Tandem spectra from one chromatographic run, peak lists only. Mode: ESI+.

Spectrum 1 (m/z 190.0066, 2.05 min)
74.960	4
84.966	100
85.969	4
91.059	4
102.976	16
112.992	5
116.933	6
117.005	8
120.954	5
120.987	8
124.994	8
144.004	7
145.037	9
152.957	11
153.015	8
159.047	5
166.934	4
168.926	11
170.967	11
172.962	4
178.927	8
178.957	6

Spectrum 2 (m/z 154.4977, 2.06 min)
78.987	7
79.006	9
85.947	5
88.997	5
90.957	6
93.053	6
96.999	11
105.004	4
115.010	9
117.948	4
118.925	5
123.009	8
123.043	8
124.984	8
127.021	6
127.128	5
133.982	19
134.949	11
136.944	10
138.956	5
142.990	100
145.959	5

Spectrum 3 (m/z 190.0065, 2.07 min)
84.967	100
86.106	8
87.030	7
89.945	7
94.082	6
102.977	50
104.001	6
108.970	5
116.020	6
116.947	5
120.089	5
120.992	8
122.022	6
122.045	8
130.969	6
134.948	11
136.904	7
136.957	6
146.036	6
152.960	13
155.063	6
177.960	6

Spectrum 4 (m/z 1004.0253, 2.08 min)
84.087	100
84.967	34
85.091	5
86.104	24
102.975	5
247.934	3
789.978	4
894.591	3
902.001	3
921.990	4
943.993	23

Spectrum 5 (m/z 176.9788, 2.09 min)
79.005	25
84.967	100
86.010	12
88.963	13
90.955	32
94.995	11
97.012	85
102.974	27
107.002	15
107.956	18
113.969	13
116.939	12
116.995	19
125.007	46
132.966	23
134.948	40
135.001	12
137.018	12
151.085	13
158.975	51
170.966	36
174.986	14

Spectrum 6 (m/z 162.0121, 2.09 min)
84.966	36
90.958	12
94.998	25
95.989	16
96.997	19
104.003	23
113.007	16
115.975	12
116.956	18
118.074	16
118.944	17
121.040	11
132.007	12
133.986	32
134.040	13
134.132	14
137.953	12
137.981	16
141.995	11
142.990	100
151.995	16
152.919	12

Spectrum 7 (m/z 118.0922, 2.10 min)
76.088	6
78.992	22
88.957	8
90.955	5
96.999	14
104.002	100
105.001	13
118.092	22

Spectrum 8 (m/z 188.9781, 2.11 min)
77.026	6
84.966	100
90.955	8
97.975	5
102.977	21
104.003	5
118.070	17
118.946	8
120.984	5
121.973	10
131.982	23
132.984	5
134.951	5
136.954	6
141.964	5
144.090	4
146.067	8
152.960	7
153.957	5
168.978	5
181.968	5
188.975	11

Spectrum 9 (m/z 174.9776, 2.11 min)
84.967	24
87.000	14
88.026	6
97.014	16
100.030	7
101.030	6
105.004	6
106.996	11
107.957	6
120.958	9
125.009	8
133.104	5
134.068	6
134.981	7
138.947	6
142.071	6
143.989	6
144.987	10
156.968	31
166.971	7
170.966	6
174.980	100

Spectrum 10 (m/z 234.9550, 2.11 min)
97.977	5
98.982	6
128.067	5
137.017	8
142.179	8
149.065	7
161.918	10
168.975	10
169.940	8
183.918	12
185.941	10
186.941	11
188.926	5
196.980	6
198.937	14
202.966	8
203.948	17
204.955	14
213.928	19
216.943	13
230.928	7
234.955	100

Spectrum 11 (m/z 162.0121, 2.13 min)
84.966	17
91.060	12
93.025	8
95.000	21
97.003	18
100.950	9
104.001	26
108.965	10
113.039	9
115.975	9
120.988	8
124.976	10
125.946	8
125.970	15
132.017	18
133.986	100
134.133	8
135.847	8
142.989	50
146.982	16
151.998	21
152.953	8

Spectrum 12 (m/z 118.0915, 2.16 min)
85.991	8
90.955	6
94.997	55
97.002	6
99.987	5
104.003	100
104.023	10
104.122	5
113.007	6
118.092	3

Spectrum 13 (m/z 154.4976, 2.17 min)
81.051	6
84.090	6
90.954	10
90.989	6
91.063	7
92.907	6
93.029	6
97.015	6
100.949	5
104.006	7
110.038	5
115.012	5
117.079	7
118.927	5
120.931	7
133.985	53
135.952	5
136.959	5
142.965	8
142.990	100
144.834	4
152.943	5

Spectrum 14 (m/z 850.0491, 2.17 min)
92.037	5
95.015	6
101.998	5
153.016	4
153.989	6
175.996	10
182.979	4
185.952	7
215.982	4
218.986	4
232.928	7
245.941	12
246.922	5
319.933	15
431.950	4
451.959	6
523.956	4
527.576	4
543.969	9
675.979	13
808.000	100
808.994	11

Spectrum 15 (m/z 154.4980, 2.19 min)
86.014	5
94.998	5
97.013	8
97.963	5
106.072	6
106.970	7
110.100	7
110.981	5
113.011	19
116.937	5
117.939	7
124.982	9
126.961	4
133.987	24
134.980	5
135.003	7
138.076	6
142.990	100
143.994	7
144.987	4
152.959	15

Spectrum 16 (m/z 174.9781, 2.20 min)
78.992	11
84.966	32
86.961	10
95.016	5
97.001	6
98.993	6
116.040	8
116.937	6
119.007	6
125.006	12
133.991	8
134.061	7
138.961	6
143.986	7
147.001	6
148.085	6
152.968	7
156.969	18
164.969	7
170.966	18
172.973	6
174.980	100

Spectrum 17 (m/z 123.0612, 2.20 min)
78.042	12
79.062	14
80.058	67
81.062	31
90.954	10
97.001	22
104.003	38
105.078	20
111.034	12
117.011	24
123.061	100

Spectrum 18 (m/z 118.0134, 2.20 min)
75.952	7
76.989	9
78.992	27
81.983	11
85.993	9
95.029	5
97.001	13
103.059	9
104.002	100
104.104	13
113.005	11
115.008	7

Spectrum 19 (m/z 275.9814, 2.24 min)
77.015	6
84.968	5
133.924	5
167.929	6
174.988	5
178.906	5
186.942	7
194.956	6
201.922	12
204.951	5
213.924	5
216.943	6
227.893	5
232.923	5
234.955	100
235.955	20
236.955	6
241.017	5
246.920	5
252.964	68
253.971	6
271.255	5

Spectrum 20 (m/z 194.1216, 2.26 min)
81.056	6
88.978	4
97.014	4
100.031	6
107.055	42
111.013	5
118.050	5
135.050	100
136.053	4
138.995	4
143.001	6
152.940	5
152.961	6
154.972	5
158.995	5
164.981	4
165.018	6
165.108	6
168.927	4
171.962	5
174.979	4
194.123	41

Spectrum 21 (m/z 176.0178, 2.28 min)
79.006	81
84.966	53
86.011	26
86.036	50
95.018	20
97.014	100
98.990	23
106.001	24
107.000	33
116.985	21
120.966	21
125.008	31
135.002	33
136.031	19
142.071	30
150.976	28
151.077	19
157.963	19
158.973	46
166.991	27
168.996	26
172.973	20

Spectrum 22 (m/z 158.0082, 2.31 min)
79.004	68
88.958	7
89.945	10
90.955	29
97.014	100
100.947	8
104.998	6
106.999	16
108.961	13
112.064	7
116.983	11
117.942	6
122.993	7
125.009	53
133.985	22
135.952	8
136.978	7
138.966	6
140.057	7
142.991	32
143.025	8
153.962	9

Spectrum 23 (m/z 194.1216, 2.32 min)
79.026	13
88.959	7
95.056	14
105.052	23
106.081	16
107.055	56
119.901	5
120.088	11
121.082	7
122.975	7
128.993	11
130.059	4
131.079	13
132.978	8
135.049	100
135.997	6
146.067	7
162.966	5
169.918	7
181.022	5
186.995	6
194.123	37

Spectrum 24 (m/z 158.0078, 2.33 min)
79.004	45
90.954	15
97.014	100
97.973	7
98.000	7
104.003	15
107.000	7
107.075	8
107.931	7
111.967	8
112.023	6
114.977	15
116.982	14
124.983	15
125.008	69
125.965	33
126.958	7
133.984	30
139.969	7
142.991	42
151.965	6
153.959	8

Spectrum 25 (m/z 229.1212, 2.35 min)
79.035	7
84.052	100
84.088	30
85.035	7
86.103	16
95.093	8
97.979	9
114.978	15
117.978	7
118.094	10
128.958	8
129.110	8
132.081	7
136.960	10
163.949	22
175.110	8
181.958	31
183.121	14
203.943	9
208.148	7
213.090	7
214.047	9

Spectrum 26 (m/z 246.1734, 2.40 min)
84.087	11
85.036	100
86.102	7
129.107	3
144.107	6
187.103	4
246.172	10

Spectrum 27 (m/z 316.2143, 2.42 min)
81.078	43
84.050	9
84.088	58
85.090	6
86.102	11
87.049	6
91.060	8
95.090	7
102.062	7
102.099	100
103.059	6
103.096	5
110.077	12
120.087	9
123.121	13
128.113	15
143.085	8
157.037	6
204.091	6
224.103	6
229.154	5
316.213	35

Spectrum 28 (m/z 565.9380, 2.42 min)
84.052	34
84.088	100
85.091	5
86.104	36
88.046	7
102.061	14
104.060	7
110.078	16
120.086	19
129.108	76
130.092	8
136.081	5
171.080	5
173.094	4
185.097	8
209.098	5
213.089	8
215.143	5
226.120	6
240.138	8
409.209	4
565.938	9

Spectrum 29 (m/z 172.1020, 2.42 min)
77.012	11
78.990	19
81.076	16
84.968	41
90.915	13
97.016	100
107.956	10
108.088	10
118.017	15
119.061	14
120.030	19
125.009	28
126.095	23
127.007	16
130.000	11
136.039	18
142.991	12
148.024	17
150.974	10
168.987	10
169.021	12
172.102	11

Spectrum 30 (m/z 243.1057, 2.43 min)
84.091	18
84.957	7
85.035	100
91.063	9
93.053	7
95.067	8
98.001	9
98.099	6
110.077	13
112.080	7
129.006	6
138.079	7
144.109	17
147.002	7
154.947	7
159.030	6
169.961	7
184.973	11
189.023	7
197.117	7
198.916	6
234.078	7

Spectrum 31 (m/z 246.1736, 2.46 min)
77.012	7
84.090	17
85.036	100
86.036	6
92.063	6
96.054	8
96.072	10
100.082	6
112.000	8
119.060	8
121.089	10
141.023	7
142.989	6
146.047	5
155.026	7
156.052	5
156.141	7
158.056	6
160.998	6
188.991	5
215.024	6
246.173	16

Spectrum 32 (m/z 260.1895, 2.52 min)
85.035	100
89.082	11
93.067	12
97.070	9
115.066	8
124.998	9
126.016	8
132.016	13
134.001	10
135.039	12
136.119	11
137.070	10
142.988	11
175.100	10
185.130	10
212.060	9
216.111	11
234.954	25
237.054	10
252.947	12
252.970	9
254.958	30

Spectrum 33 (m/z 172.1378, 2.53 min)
79.006	42
81.003	12
86.029	14
88.991	19
90.911	12
97.015	100
99.011	20
102.976	21
107.097	15
120.029	19
122.025	21
125.011	12
127.003	18
129.032	11
130.013	15
131.975	12
133.988	25
134.065	11
148.023	28
149.025	17
150.019	11
166.041	11

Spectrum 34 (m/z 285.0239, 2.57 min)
80.057	10
92.056	100
93.059	8
108.051	74
109.056	7
110.067	21
120.063	6
130.023	10
156.016	27
157.017	5
184.078	3
194.055	3
258.106	3
285.026	3

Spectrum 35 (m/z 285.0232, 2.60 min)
80.057	11
92.057	100
93.060	8
108.051	69
109.056	6
110.065	10
120.062	8
130.024	7
156.017	29
285.025	4

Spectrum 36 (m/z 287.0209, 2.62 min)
79.062	7
80.056	12
85.034	16
92.056	46
93.060	11
96.097	5
107.085	5
108.050	100
109.051	10
110.065	31
130.023	10
145.104	5
156.014	18
159.038	5
186.004	6
187.030	6
210.084	5
238.993	8
242.048	5
246.902	5
281.922	7
285.029	7

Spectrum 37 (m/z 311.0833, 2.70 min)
80.058	11
92.056	93
93.062	7
98.055	7
99.060	5
108.051	70
109.052	5
110.067	15
124.056	5
125.066	7
126.072	5
127.056	4
141.058	15
154.067	26
155.074	5
156.015	20
156.082	100
173.065	16
218.026	11
230.084	5
245.111	11
311.082	39

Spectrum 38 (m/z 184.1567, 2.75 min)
74.960	9
84.961	14
85.073	57
88.960	9
94.050	12
95.092	10
100.087	10
102.098	19
104.000	12
105.051	10
113.969	20
115.993	10
116.978	13
125.068	8
131.981	11
141.123	8
142.968	9
142.986	13
151.995	11
156.141	100
157.145	19
184.158	25

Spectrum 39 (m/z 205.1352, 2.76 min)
84.970	5
114.959	6
117.066	6
141.005	6
146.067	7
158.113	5
174.992	5
176.919	3
176.997	6
178.067	5
178.120	12
179.122	6
205.135	100

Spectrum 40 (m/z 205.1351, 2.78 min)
74.942	6
84.967	18
150.978	6
155.029	11
168.928	5
178.124	31
187.087	8
201.000	8
205.136	100

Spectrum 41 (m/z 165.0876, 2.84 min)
77.007	16
79.028	10
79.051	13
84.969	100
87.015	13
95.017	68
97.043	15
102.024	13
102.978	27
106.085	13
123.064	11
124.085	15
132.069	20
132.961	8
133.988	22
134.004	15
134.983	10
138.974	21
142.991	36
144.002	12
146.065	10
151.951	8

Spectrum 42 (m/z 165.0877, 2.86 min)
77.007	22
84.967	100
86.011	9
95.017	13
97.998	9
102.975	10
120.986	16
124.092	23
133.068	12
138.997	25
150.978	6

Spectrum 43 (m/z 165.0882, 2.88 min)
77.006	5
79.061	9
84.966	100
85.970	11
86.009	9
91.060	7
95.015	27
95.055	4
102.976	27
103.010	16
106.050	8
108.084	4
110.982	6
115.986	8
119.957	8
126.977	5
134.963	8
136.937	10
142.989	30
144.001	5
149.101	8
152.995	4

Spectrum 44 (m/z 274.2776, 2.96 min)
81.044	11
84.968	11
88.083	11
90.012	6
92.956	6
106.092	12
118.038	8
137.101	7
138.977	6
149.105	10
157.000	8
167.063	7
173.008	8
175.001	10
186.943	6
187.005	13
200.100	7
230.249	11
234.954	19
256.264	18
257.269	9
274.276	100

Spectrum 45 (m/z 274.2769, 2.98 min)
81.068	5
88.080	8
102.986	7
118.928	10
120.071	7
125.008	5
136.941	5
136.988	6
137.052	8
145.100	5
157.004	6
172.997	6
180.032	7
190.968	5
191.083	6
199.949	6
209.026	7
234.952	17
237.935	5
239.938	5
252.971	7
274.278	100

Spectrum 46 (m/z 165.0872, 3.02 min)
77.007	13
79.030	11
81.023	8
84.968	92
86.010	11
92.973	8
93.083	7
95.016	100
95.089	7
96.083	10
96.998	10
102.980	7
107.064	11
116.973	20
117.082	7
120.987	14
125.987	7
141.010	9
142.069	15
143.003	10
150.975	8
152.992	11

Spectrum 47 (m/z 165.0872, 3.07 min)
77.006	22
84.967	100
85.984	7
86.011	54
87.000	6
95.013	40
97.998	6
99.980	5
101.037	8
102.020	20
102.977	21
103.012	6
104.019	6
114.049	5
117.081	9
118.990	5
120.089	10
120.984	9
134.986	10
141.020	5
145.959	7
148.958	5

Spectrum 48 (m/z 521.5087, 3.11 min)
79.060	11
81.077	36
83.093	12
84.086	9
86.104	37
88.046	80
91.059	14
93.077	13
95.092	23
98.991	100
104.112	18
105.053	9
105.080	8
116.998	8
125.006	23
175.991	7
184.077	22
185.955	8
247.938	26
320.918	7
337.276	7
339.297	9

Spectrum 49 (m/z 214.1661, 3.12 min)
75.034	10
77.013	22
77.049	11
79.027	100
80.026	10
81.008	14
81.025	9
84.965	35
85.053	5
93.044	18
95.022	17
97.038	7
99.075	6
108.019	7
117.079	26
127.094	5
131.093	7
133.006	5
155.131	6
166.015	6
173.150	5
214.170	5

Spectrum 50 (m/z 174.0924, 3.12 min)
79.027	14
86.012	29
88.005	9
95.016	100
97.038	8
99.007	13
104.018	26
116.976	18
122.024	35
132.968	9
134.040	8
134.977	8
136.032	8
145.115	13
150.979	12
151.063	12
152.992	8
153.073	9
158.977	8
166.982	9
169.037	9
169.976	15

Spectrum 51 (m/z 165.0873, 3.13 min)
79.029	7
84.967	100
86.010	16
88.024	5
93.078	8
95.017	28
97.018	7
102.977	24
104.016	16
107.024	7
112.017	7
113.027	12
114.953	7
120.987	12
122.947	6
124.091	7
125.094	7
133.983	8
142.990	6
143.868	6
151.077	7
157.021	7

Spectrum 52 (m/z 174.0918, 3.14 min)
77.008	16
86.009	10
88.080	7
95.015	100
97.017	11
99.010	15
102.023	7
102.967	8
104.020	20
115.015	11
116.040	8
116.974	11
118.045	8
122.024	25
133.985	8
142.075	16
148.980	10
149.021	12
150.016	11
152.991	14
169.014	9
174.092	9

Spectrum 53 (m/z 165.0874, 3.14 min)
79.055	14
84.967	100
86.012	43
86.104	5
95.015	39
102.977	33
103.960	10
105.072	7
116.976	10
118.972	10
120.077	14
120.965	6
120.988	11
123.049	10
125.095	7
125.993	21
138.997	10
151.076	13
158.984	12

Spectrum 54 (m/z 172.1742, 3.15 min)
79.004	16
84.967	33
88.081	7
88.959	8
88.994	13
89.048	10
93.077	12
97.016	22
99.011	8
104.010	10
106.996	8
110.014	10
118.975	12
122.021	15
125.014	10
126.040	7
126.931	9
126.954	16
130.016	9
132.012	8
150.028	14
172.174	100

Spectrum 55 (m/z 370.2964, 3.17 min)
79.063	9
81.034	4
85.036	100
93.076	10
107.090	9
111.987	5
136.921	4
184.963	9
200.975	4
212.951	5
216.952	6
216.980	9
232.966	10
257.027	4
266.960	4
290.904	4
301.296	6
311.225	6
327.852	4
354.897	4
356.226	5
370.300	46

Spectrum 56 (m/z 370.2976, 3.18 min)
84.088	7
85.036	100
86.039	6
94.081	5
97.109	7
108.043	4
109.072	9
117.080	4
123.071	4
144.110	5
145.102	5
165.053	4
172.954	5
174.988	5
212.958	7
216.984	10
234.947	5
258.158	4
348.782	4
368.176	5
368.253	7
370.295	22

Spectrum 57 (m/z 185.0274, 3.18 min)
84.968	16
92.956	11
93.046	16
93.966	10
100.081	11
101.955	9
102.964	14
106.033	12
110.958	9
116.977	100
117.987	23
118.973	11
119.012	13
128.957	11
134.003	13
134.047	21
134.995	10
135.014	9
135.041	11
135.983	15
142.987	10
170.082	12

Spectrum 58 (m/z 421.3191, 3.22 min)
108.044	3
125.076	9
208.147	12
209.133	17
218.134	7
219.118	5
275.178	13
292.205	13
293.188	9
302.188	21
376.262	100
377.266	23
394.270	8
421.320	4

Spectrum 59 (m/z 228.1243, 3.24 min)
158.056	37
176.063	43
181.034	12
192.097	9
194.075	100
195.064	7
197.104	9
199.041	20
200.026	7
200.067	8
209.030	7
209.105	26
217.054	10
217.079	12
217.118	88
218.074	41
218.112	11
226.121	18

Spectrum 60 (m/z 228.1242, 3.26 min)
81.075	11
113.971	8
118.974	11
158.054	23
176.064	30
177.070	10
187.040	8
192.095	21
194.074	47
195.078	11
200.026	12
200.067	7
209.098	10
212.076	13
217.051	20
217.118	100
218.070	36
218.109	13
225.061	8
226.123	18

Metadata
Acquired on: impact
Preparation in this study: Tissue homogenized in 50% methanol (aqueous) then 3:1 dichloromethane:methanol (organic); UHPLC C8 column, water/acetonitrile with 0.1% formic acid; Bruker Maxis Impact HD QTOF, positive mode, data-dependent MS/MS.
Study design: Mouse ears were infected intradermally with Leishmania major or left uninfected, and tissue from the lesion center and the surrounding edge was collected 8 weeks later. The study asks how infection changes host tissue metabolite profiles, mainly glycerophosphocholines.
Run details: run type: pooled QC; method: aqueous extract, LC-MS positive
Project: Leishmania major ear infection Apr 2017
